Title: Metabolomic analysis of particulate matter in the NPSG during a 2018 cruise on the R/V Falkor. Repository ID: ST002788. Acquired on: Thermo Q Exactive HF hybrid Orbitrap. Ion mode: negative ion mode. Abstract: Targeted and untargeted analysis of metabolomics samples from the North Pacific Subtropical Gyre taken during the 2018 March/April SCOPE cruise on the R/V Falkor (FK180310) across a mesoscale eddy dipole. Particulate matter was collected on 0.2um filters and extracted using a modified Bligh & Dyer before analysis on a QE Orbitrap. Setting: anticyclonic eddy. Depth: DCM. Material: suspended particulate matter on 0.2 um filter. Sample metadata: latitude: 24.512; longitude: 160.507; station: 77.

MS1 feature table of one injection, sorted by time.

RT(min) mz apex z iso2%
10.77 157.015 9.4e4 - -
10.77 113.023 8.8e4 - -
10.79 155.999 1.4e5 - -
10.79 168.004 1.0e5 - -
10.80 189.040 2.6e5 - -
10.80 61.008 1.2e5 - -
10.80 247.082 7.5e4 - -
10.82 117.054 7.1e4 - -
10.83 102.988 8.8e4 - -
10.83 172.062 8.6e4 - -
10.83 152.034 8.2e4 - -
10.85 100.984 2.5e5 - -
10.85 153.018 1.3e5 - -
10.86 60.979 2.1e5 - -
10.86 61.009 1.3e5 - -
10.86 243.124 1.3e5 - -
10.86 181.014 1.3e5 - -
10.86 217.108 1.2e5 - -
10.86 114.019 1.1e5 - -
10.88 61.002 5.8e5 - -
10.88 60.870 5.8e5 - -
10.88 80.011 9.7e4 - -
10.89 83.049 1.1e5 - -
10.89 127.896 6.0e4 - -
10.91 227.326 1.9e5 - -
10.91 233.103 1.5e5 - -
10.91 103.039 1.2e5 - -
10.91 291.145 1.1e5 - -
10.91 119.024 7.8e4 - -
10.92 61.027 2.6e5 - -
10.92 213.149 1.4e5 - -
10.92 155.071 1.3e5 - -
10.92 156.942 9.6e4 - -
10.94 135.970 2.7e5 - -
10.94 60.974 1.7e5 - -
10.94 375.119 1.6e5 - -
10.95 249.970 2.1e5 - -
10.95 389.126 1.8e5 - -
10.95 61.008 1.5e5 - -
10.95 180.958 9.5e4 - -
10.97 75.993 5.7e5 - -
10.97 337.906 5.5e5 - -
10.97 352.146 4.0e5 - -
10.97 191.056 3.9e5 - -
10.97 60.957 2.5e5 - -
10.97 273.098 8.7e4 - -
10.99 60.957 1.7e5 - -
10.99 88.039 8.6e4 - -
10.99 235.119 8.6e4 - -
11.02 92.024 4.0e5 - -
11.02 68.013 3.5e5 - -
11.02 134.035 3.0e5 - -
11.02 97.040 1.2e5 - -
11.02 213.073 8.1e4 - -
11.03 105.045 4.8e5 - -
11.03 120.056 4.4e5 - -
11.03 148.051 4.4e5 - -
11.03 130.040 4.1e5 - -
11.03 171.067 4.1e5 - -
11.03 121.051 4.1e5 - -
11.03 163.062 3.5e5 - -
11.03 82.029 3.5e5 - -
11.03 157.051 3.4e5 - -
11.03 133.051 3.2e5 - -
11.03 147.067 2.6e5 - -
11.03 186.078 2.3e5 - -
11.03 121.040 2.2e5 - -
11.03 110.035 2.1e5 - -
11.03 162.067 2.0e5 - -
11.03 160.051 1.9e5 - -
11.03 173.082 1.8e5 - -
11.03 198.078 1.6e5 - -
11.03 144.056 1.5e5 - -
11.03 125.035 1.3e5 - -
11.03 100.039 1.2e5 - -
11.03 149.046 1.1e5 - -
11.05 132.029 3.2e5 - -
11.05 102.987 9.2e4 - -
11.06 61.003 3.1e5 - -
11.06 87.044 2.8e5 - -
11.06 259.119 2.3e5 - -
11.06 108.019 2.1e5 - -
11.06 343.995 1.7e5 - -
11.06 99.019 1.5e5 - -
11.06 333.156 1.1e5 - -
11.06 80.011 7.4e4 - -
11.08 196.025 2.4e5 - -
11.08 89.023 1.1e5 - -
11.09 131.034 5.3e5 - -
11.09 152.035 7.4e4 - -
11.11 132.867 1.6e5 - -
11.11 171.138 9.5e4 - -
11.11 116.927 8.1e4 - -
11.12 238.949 8.2e4 - -
11.17 63.999 1.1e5 - -
11.18 157.015 1.3e5 - -
11.20 118.040 3.8e5 - -
11.20 171.067 3.3e5 - -
11.20 136.051 3.2e5 - -
11.20 121.051 2.9e5 - -
